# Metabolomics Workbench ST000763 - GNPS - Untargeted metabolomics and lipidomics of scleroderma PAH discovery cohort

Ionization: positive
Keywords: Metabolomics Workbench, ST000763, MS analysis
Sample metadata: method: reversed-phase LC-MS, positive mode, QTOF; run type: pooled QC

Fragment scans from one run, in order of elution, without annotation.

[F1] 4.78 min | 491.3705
strong (>30%): 100.113 101.110 357.299
medium (5-30%): 84.087 239.242 323.227 392.293
weak (<5%): 59.064

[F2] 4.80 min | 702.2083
strong (>30%): 184.073 355.068 371.101 429.089 445.120 702.214
medium (5-30%): 207.033 223.062 266.999 281.051 297.082 341.019 644.294 667.176
weak (<5%): 315.093 519.136 643.288 651.137 685.180

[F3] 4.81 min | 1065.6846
strong (>30%): 428.365 445.391 1065.684
medium (5-30%): 427.352 621.306 622.313 643.278 1003.458
weak (<5%): 587.377 646.293 1034.431

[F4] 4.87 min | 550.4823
strong (>30%): 88.114 550.482
medium (5-30%): 487.356 490.251 490.274 497.442 497.460 515.448 532.407 533.288 533.495
weak (<5%): 119.088 132.142 135.088 317.109 318.104 318.117 429.360 445.365 463.305 515.490 533.393

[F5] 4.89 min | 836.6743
strong (>30%): 165.091 429.373 836.673
medium (5-30%): 184.073 446.393 739.549
weak (<5%): 818.582

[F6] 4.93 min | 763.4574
strong (>30%): 143.154 616.176 763.456

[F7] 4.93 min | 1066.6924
strong (>30%): 429.372 1066.700
medium (5-30%): 165.091 428.377 446.400 1049.670
weak (<5%): 445.395 621.307 1004.479

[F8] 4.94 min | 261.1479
strong (>30%): 98.978 99.977 201.059
medium (5-30%): 141.006 141.042 158.058 160.034 177.074 201.017
weak (<5%): 149.021

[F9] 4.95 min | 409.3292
strong (>30%): 149.023 150.027 392.286 409.328
medium (5-30%): 113.132 167.034 168.037 279.156 280.165
weak (<5%): 57.077 88.115

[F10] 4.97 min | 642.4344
strong (>30%): 625.416 642.435
medium (5-30%): 105.071 385.293 505.349 625.318 625.455
weak (<5%): 625.340

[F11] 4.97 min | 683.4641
strong (>30%): 623.314 683.458
medium (5-30%): 59.064 510.193 511.171 624.484
weak (<5%): 264.271 567.259 622.291 622.322 623.356 666.345

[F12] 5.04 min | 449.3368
strong (>30%): 59.063 449.340

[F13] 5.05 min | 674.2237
strong (>30%): 614.182 616.174
medium (5-30%): 555.158 674.225
weak (<5%): 184.074 557.151

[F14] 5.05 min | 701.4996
strong (>30%): 184.071 518.476 642.466 643.307
medium (5-30%): 185.078 516.473 518.445 521.509 641.464 642.421 683.565 683.600

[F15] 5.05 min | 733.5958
strong (>30%): 675.541
medium (5-30%): 184.073 733.591

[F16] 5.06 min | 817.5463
strong (>30%): 688.391 817.544
medium (5-30%): 163.111 219.173 576.269 632.327 713.490 744.457
weak (<5%): 470.224 503.294 526.290 757.534 800.518

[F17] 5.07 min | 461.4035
strong (>30%): 429.371 461.399
medium (5-30%): 137.100 149.094 177.091 303.241 419.351
weak (<5%): 57.074 131.084 153.051 183.070 221.152 233.151 331.263 359.290 359.303 379.339 387.365 401.368 401.398 411.365 433.405

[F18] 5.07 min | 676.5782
strong (>30%): 184.073 185.076
medium (5-30%): 125.000 658.537

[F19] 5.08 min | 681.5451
strong (>30%): 681.547
medium (5-30%): 498.484 621.311 622.475
weak (<5%): 468.476 492.476 509.185 565.251 639.325

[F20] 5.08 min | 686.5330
strong (>30%): 184.072 638.451 675.541
medium (5-30%): 514.454 656.992 686.530

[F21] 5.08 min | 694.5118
strong (>30%): 694.515
medium (5-30%): 474.464 492.476 579.532 664.981
weak (<5%): 280.277 448.784 654.425 692.299

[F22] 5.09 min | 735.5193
strong (>30%): 617.179 677.548 735.525
medium (5-30%): 184.072 514.456 552.480 558.168 616.178 638.464 675.224 676.465 676.551 705.506
weak (<5%): 185.078 638.433 675.245 697.512 697.538

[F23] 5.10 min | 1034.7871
strong (>30%): 697.523 1034.790
medium (5-30%): 638.449
weak (<5%): 514.459 644.308

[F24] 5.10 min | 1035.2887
strong (>30%): 697.521 698.525 1035.293
medium (5-30%): 515.453 638.451 639.469 895.221 895.252 965.283 965.313 965.338

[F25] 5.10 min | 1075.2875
strong (>30%): 643.283 698.536 1075.275
medium (5-30%): 514.468 617.175 638.429 638.456 639.449 697.503 697.520 697.537 699.525
weak (<5%): 777.486

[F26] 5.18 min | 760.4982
strong (>30%): 702.560
medium (5-30%): 184.073 701.556

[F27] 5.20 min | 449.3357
strong (>30%): 59.063 449.337
medium (5-30%): 301.130 419.242
weak (<5%): 193.123

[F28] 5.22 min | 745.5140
strong (>30%): 713.489
medium (5-30%): 184.072 219.176 220.177 633.341 642.421 689.392 701.558 745.518

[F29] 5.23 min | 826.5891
strong (>30%): 808.583 826.591
medium (5-30%): 184.074 549.476 549.504
weak (<5%): 809.511

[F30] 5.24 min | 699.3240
strong (>30%): 639.160
medium (5-30%): 499.148 522.152 595.174 638.181
weak (<5%): 184.071 595.142

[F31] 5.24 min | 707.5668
strong (>30%): 707.563
medium (5-30%): 524.501 648.493
weak (<5%): 184.075 494.488

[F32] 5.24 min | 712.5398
strong (>30%): 184.073 664.462 695.509 701.556 712.535
medium (5-30%): 540.476 653.478 677.498 702.556
weak (<5%): 239.237

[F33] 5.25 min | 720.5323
strong (>30%): 720.530
medium (5-30%): 184.074 500.486 518.494 621.347
weak (<5%): 100.110 185.079 280.261 313.151 391.282 461.786 501.489 616.171 636.405 650.407 654.416 661.453 674.237 680.429 690.991 691.488 718.224

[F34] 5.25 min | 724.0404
strong (>30%): 540.473 541.475 664.465 665.467
medium (5-30%): 724.043

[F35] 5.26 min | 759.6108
strong (>30%): 701.555
medium (5-30%): 184.072 759.602

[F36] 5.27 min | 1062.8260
strong (>30%): 701.551 723.541 724.539 1062.811
medium (5-30%): 184.068 540.477 616.190 617.159 664.467 698.545 701.574 712.536 725.538 1045.510
weak (<5%): 1045.574

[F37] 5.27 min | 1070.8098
strong (>30%): 1070.802
medium (5-30%): 621.349 720.526
weak (<5%): 184.076 518.474 617.167 679.388 679.431 680.362 680.383 680.426 720.551 723.528 724.526 1010.551 1012.618

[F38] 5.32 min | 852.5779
strong (>30%): 575.502
medium (5-30%): 835.532

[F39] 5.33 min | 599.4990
strong (>30%): 599.500
medium (5-30%): 313.273

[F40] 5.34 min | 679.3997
strong (>30%): 679.392
medium (5-30%): 59.063 184.073 619.183 621.343
weak (<5%): 185.076 186.082 618.180

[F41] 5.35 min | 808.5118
strong (>30%): 808.503
medium (5-30%): 184.072 623.471 623.500 623.529 649.517 664.477 723.538 726.489
weak (<5%): 185.077 372.151 540.481 540.515 617.172 622.429 652.429 652.484 663.476 667.534 711.525 777.516 790.546

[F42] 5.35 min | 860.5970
strong (>30%): 518.495 842.596 860.609
medium (5-30%): 262.254 264.272 413.264 414.272 469.337 500.484 536.508
weak (<5%): 502.505 600.513 680.536 802.540 802.565

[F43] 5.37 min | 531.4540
strong (>30%): 101.109 167.070 431.355 432.356
medium (5-30%): 59.058 432.386

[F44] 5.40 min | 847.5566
strong (>30%): 770.507 847.553
medium (5-30%): 219.172 552.340 774.565 787.526 830.533
weak (<5%): 184.071 205.160 334.183 394.195 574.259 606.257 606.286 630.321 664.530 686.371 711.528 718.404 774.473 788.549 798.485

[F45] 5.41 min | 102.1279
strong (>30%): 60.048 102.130
medium (5-30%): 60.084
weak (<5%): 58.069 74.098

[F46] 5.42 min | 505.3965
strong (>30%): 59.064 470.360
medium (5-30%): 446.377

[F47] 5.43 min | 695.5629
strong (>30%): 695.565
medium (5-30%): 512.505 580.538 636.493
weak (<5%): 488.480

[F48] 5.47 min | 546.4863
strong (>30%): 100.113 546.488
medium (5-30%): 83.088

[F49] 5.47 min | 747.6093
strong (>30%): 184.073 689.554
medium (5-30%): 729.594

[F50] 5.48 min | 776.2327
strong (>30%): 355.068 371.099 776.227
medium (5-30%): 223.063 266.997 281.050 297.081 341.015 429.086 445.117 503.103 519.137 593.448 717.440 741.189
weak (<5%): 207.032 389.111 415.037

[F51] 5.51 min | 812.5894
strong (>30%): 754.536
medium (5-30%): 184.073 627.526 812.583

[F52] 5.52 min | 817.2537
strong (>30%): 730.535 817.255
medium (5-30%): 184.074 219.175 800.521

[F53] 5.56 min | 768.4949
strong (>30%): 184.074 709.417
medium (5-30%): 162.957 310.313 361.274 750.536
weak (<5%): 547.466 585.426 752.518

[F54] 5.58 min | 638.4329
strong (>30%): 621.309 638.431
medium (5-30%): 88.114 509.185 565.245
weak (<5%): 453.123

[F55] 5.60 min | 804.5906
strong (>30%): 184.073 219.175 220.178 221.181 787.530
medium (5-30%): 222.183
weak (<5%): 731.470

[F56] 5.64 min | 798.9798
strong (>30%): 184.074 391.286 496.339 613.536 614.520
medium (5-30%): 124.997 279.157

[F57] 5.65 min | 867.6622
strong (>30%): 780.550
medium (5-30%): 184.074 590.520
weak (<5%): 867.650

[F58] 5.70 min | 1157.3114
strong (>30%): 756.549 778.533 1157.313
medium (5-30%): 184.074 725.556 726.557 727.559 757.547 779.537 780.532 780.562 802.535 803.548
weak (<5%): 703.561 704.587 719.440 720.476 725.534 765.544 778.581 779.570 826.527

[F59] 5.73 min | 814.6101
strong (>30%): 756.551
medium (5-30%): 184.073 814.603

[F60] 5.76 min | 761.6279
strong (>30%): 703.573
medium (5-30%): 184.073 761.622
